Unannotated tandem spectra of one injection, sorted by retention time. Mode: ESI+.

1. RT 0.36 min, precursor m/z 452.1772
(135.0443,12)
(137.0455,152)
(166.0862,999)
(184.0968,177)

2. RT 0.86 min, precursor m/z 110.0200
(65.0394,41)
(69.9342,245)
(70.9420,55)
(72.9374,63)
(77.9988,60)
(87.0041,999)
(88.0042,69)
(90.9474,38)
(96.0096,35)
(97.0099,49)

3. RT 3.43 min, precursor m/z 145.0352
(62.9295,50)
(84.9598,133)
(97.0075,67)
(103.9555,36)
(104.0088,28)
(120.9649,62)
(121.9661,294)
(122.0192,999)
(122.9645,23)
(126.9558,35)

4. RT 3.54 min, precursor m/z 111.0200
(55.9350,76)
(69.9342,355)
(70.9421,501)
(70.9581,821)
(87.0041,482)
(88.0042,999)
(88.9523,227)
(88.9683,268)
(89.0019,136)
(97.0095,436)

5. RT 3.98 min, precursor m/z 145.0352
(62.9294,70)
(84.9597,100)
(97.0076,76)
(103.9554,40)
(104.0086,28)
(120.9646,39)
(121.9660,344)
(122.0191,999)
(126.9554,27)
(145.0353,23)

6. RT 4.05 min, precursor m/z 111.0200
(69.9342,230)
(70.9420,295)
(70.9581,622)
(87.0040,392)
(88.0042,999)
(88.9522,98)
(88.9684,214)
(89.0018,115)
(97.0095,412)
(98.0070,77)

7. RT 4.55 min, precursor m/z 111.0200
(55.9349,121)
(69.9342,298)
(70.9420,404)
(70.9581,839)
(87.0040,754)
(88.0042,999)
(88.9523,143)
(88.9684,267)
(89.0020,233)
(97.0095,513)

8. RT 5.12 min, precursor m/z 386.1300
(229.1087,528)
(230.1156,274)
(231.1250,342)
(242.0628,86)
(280.9849,76)
(386.1280,999)

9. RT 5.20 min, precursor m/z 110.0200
(67.0545,60)
(69.9342,24)
(72.9372,37)
(77.9988,163)
(86.0064,19)
(87.0040,999)
(88.0042,150)
(90.9475,21)
(96.0092,64)
(97.0094,68)

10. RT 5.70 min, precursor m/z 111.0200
(70.9421,193)
(70.9581,170)
(77.9989,129)
(87.0040,999)
(88.0042,448)
(88.9523,57)
(88.9683,55)
(89.0019,74)
(96.0092,76)
(97.0094,232)

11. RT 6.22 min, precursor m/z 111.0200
(70.9420,144)
(70.9580,116)
(72.9372,53)
(77.9988,151)
(87.0040,999)
(88.0042,477)
(88.9524,44)
(89.0018,76)
(96.0091,59)
(97.0094,197)

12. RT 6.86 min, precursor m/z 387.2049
(67.9709,46)
(123.8705,59)
(197.9693,56)
(217.8770,63)
(251.1051,54)
(285.1732,999)
(286.1775,103)
(303.1830,528)
(341.2017,59)
(387.2082,63)

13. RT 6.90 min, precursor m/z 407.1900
(56.9226,19)
(72.9372,37)
(265.0891,27)
(329.1207,34)
(331.1351,111)
(332.1487,30)
(333.1504,999)
(334.1541,156)
(407.1882,34)

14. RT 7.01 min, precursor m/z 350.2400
(307.1347,204)
(309.1502,561)
(327.1600,254)
(350.2382,999)

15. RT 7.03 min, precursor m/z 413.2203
(56.9653,14)
(149.0121,13)
(293.1781,467)
(294.1823,37)
(311.1885,999)
(312.1937,70)
(329.2000,95)
(334.2054,35)
(367.2153,133)

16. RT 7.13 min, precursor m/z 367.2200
(64.0106,66)
(101.0551,72)
(141.1668,69)
(179.9453,75)
(293.1776,371)
(307.8345,89)
(311.1892,999)

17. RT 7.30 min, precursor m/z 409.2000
(72.9373,33)
(90.9475,24)
(237.0571,29)
(283.1145,28)
(331.1349,71)
(333.1503,215)
(334.1720,31)
(335.1661,999)
(336.1689,110)
(409.2039,39)

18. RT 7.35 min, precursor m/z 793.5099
(184.0730,73)
(319.1938,999)
(320.1978,85)
(337.2046,838)
(338.2093,70)
(360.2209,20)
(393.2306,434)
(394.2332,31)
(439.2370,63)
(734.8758,18)

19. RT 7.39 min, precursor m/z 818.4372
(62.9821,182)
(88.9973,203)
(162.9061,77)
(184.0734,95)
(325.1719,35)
(325.2105,999)
(325.2472,38)
(326.2148,37)
(428.1608,46)
(818.4402,48)

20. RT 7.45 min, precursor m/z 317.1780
(279.7998,48)
(312.7091,37)
(317.1783,999)

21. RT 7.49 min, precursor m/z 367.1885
(116.9716,363)
(131.0002,245)
(145.0156,218)
(158.9952,263)
(173.0108,480)
(174.9898,584)
(177.0057,350)
(189.0051,642)
(303.1456,999)
(321.1568,598)

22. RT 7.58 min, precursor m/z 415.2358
(56.0812,22)
(58.0571,22)
(295.1935,209)
(313.2042,999)
(313.2384,53)
(314.2092,51)
(331.2155,403)
(369.2297,38)
(399.3389,27)
(415.2350,113)

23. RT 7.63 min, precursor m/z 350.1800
(55.9348,68)
(72.9371,102)
(90.9476,66)
(305.1185,123)
(307.1346,469)
(308.1460,67)
(309.1501,999)
(310.1535,87)
(325.1462,79)
(327.1608,808)

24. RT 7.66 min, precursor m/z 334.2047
(56.9655,35)
(80.0091,26)
(102.9443,28)
(149.8997,31)
(293.1778,484)
(302.3743,30)
(311.1883,999)
(312.1919,61)
(329.2011,134)
(334.2077,37)

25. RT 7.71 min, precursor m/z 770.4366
(86.0964,107)
(88.9973,103)
(148.0047,53)
(184.0729,999)
(185.0778,68)
(301.2115,378)
(319.1919,58)
(553.9364,59)

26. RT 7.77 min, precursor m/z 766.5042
(55.9348,204)
(72.9373,133)
(256.0758,120)
(334.1583,126)
(336.1739,999)
(337.1811,551)
(339.2892,595)
(354.1859,129)
(355.1925,336)
(410.2116,257)

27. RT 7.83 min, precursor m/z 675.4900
(285.9673,56)
(319.1939,999)
(320.1981,91)
(321.2094,444)
(322.2161,67)
(337.2038,796)
(338.2084,62)
(339.2201,788)
(340.2223,74)
(395.2465,86)

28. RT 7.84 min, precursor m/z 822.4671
(62.9820,65)
(88.9974,249)
(162.9065,97)
(184.0733,16)
(327.2264,999)
(328.2307,64)
(426.1459,15)
(427.1511,18)
(430.1741,133)
(444.1537,23)

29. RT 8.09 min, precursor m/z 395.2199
(116.9717,268)
(158.9948,137)
(170.9948,149)
(173.0103,512)
(174.9893,632)
(177.0054,418)
(189.0052,613)
(313.1665,345)
(331.1772,999)
(349.1883,433)

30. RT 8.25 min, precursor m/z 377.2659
(79.9899,30)
(116.0070,33)
(313.2067,51)
(335.1653,206)
(336.1868,102)
(337.1815,491)
(355.1927,204)
(377.2661,999)

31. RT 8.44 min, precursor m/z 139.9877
(57.9352,203)
(72.9373,22)
(74.0966,70)
(75.9454,10)
(98.9612,97)
(98.9838,10)
(113.9638,13)
(116.9717,999)
(117.9757,11)
(139.9877,43)

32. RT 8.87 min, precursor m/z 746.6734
(86.0967,150)
(87.0998,24)
(125.0000,61)
(184.0732,999)
(185.0770,210)
(186.0769,24)
(191.9326,19)
(206.8463,23)
(256.8114,23)
(443.7578,22)

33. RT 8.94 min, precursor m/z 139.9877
(56.9427,16)
(57.9352,181)
(72.9373,38)
(74.0966,35)
(90.9476,12)
(98.9612,93)
(113.9637,21)
(116.9718,999)
(117.9754,12)
(139.9877,43)

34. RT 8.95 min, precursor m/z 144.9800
(62.9294,214)
(103.9555,119)
(120.9649,26)
(121.9660,999)
(144.9819,42)

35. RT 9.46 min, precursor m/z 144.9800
(62.9294,189)
(80.9398,11)
(103.9555,133)
(120.9650,12)
(121.9660,999)
(144.9820,40)

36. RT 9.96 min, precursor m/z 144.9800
(62.9294,189)
(103.9554,123)
(120.9643,12)
(121.9660,999)
(122.9697,22)
(144.9821,47)

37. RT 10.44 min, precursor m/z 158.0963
(56.9182,36)
(69.0647,39)
(90.9765,215)
(102.0914,95)
(158.0964,999)

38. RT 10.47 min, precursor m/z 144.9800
(62.9294,205)
(103.9555,128)
(121.9660,999)
(122.9695,16)
(144.9822,35)

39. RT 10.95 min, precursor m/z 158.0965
(55.9991,32)
(90.9766,177)
(105.9527,45)
(108.8736,42)
(117.9594,69)
(151.9467,38)
(158.0963,999)

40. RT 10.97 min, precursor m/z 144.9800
(62.9294,173)
(103.9554,117)
(121.9660,999)
(122.9694,18)
(131.9618,13)
(144.9821,43)

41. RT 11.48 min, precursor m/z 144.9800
(62.9294,196)
(103.9554,126)
(121.9660,999)
(144.9820,48)

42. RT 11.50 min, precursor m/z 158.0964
(89.9229,50)
(90.9766,421)
(102.0911,51)
(158.0963,999)

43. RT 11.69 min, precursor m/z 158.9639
(90.9765,999)
(117.9591,61)
(127.9202,30)
(135.9680,33)
(136.8199,29)

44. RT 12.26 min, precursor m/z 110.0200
(68.9628,47)
(69.9342,192)
(70.9420,43)
(72.9373,60)
(77.9988,136)
(87.0040,999)
(88.0040,83)
(90.9476,32)
(96.0092,76)
(97.0093,29)

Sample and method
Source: Mus musculus
Mass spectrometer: Q Exactive
Study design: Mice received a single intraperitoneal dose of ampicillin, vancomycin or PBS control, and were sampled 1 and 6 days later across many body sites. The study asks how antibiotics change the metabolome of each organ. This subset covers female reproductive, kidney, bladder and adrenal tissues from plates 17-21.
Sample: extract: methanol-water (1:1); material: adrenal gland; sex: female; method: C18 reverse phase, positive ESI, Q Exactive
Title: ABX 3D Mouse Plates 17-21
MassIVE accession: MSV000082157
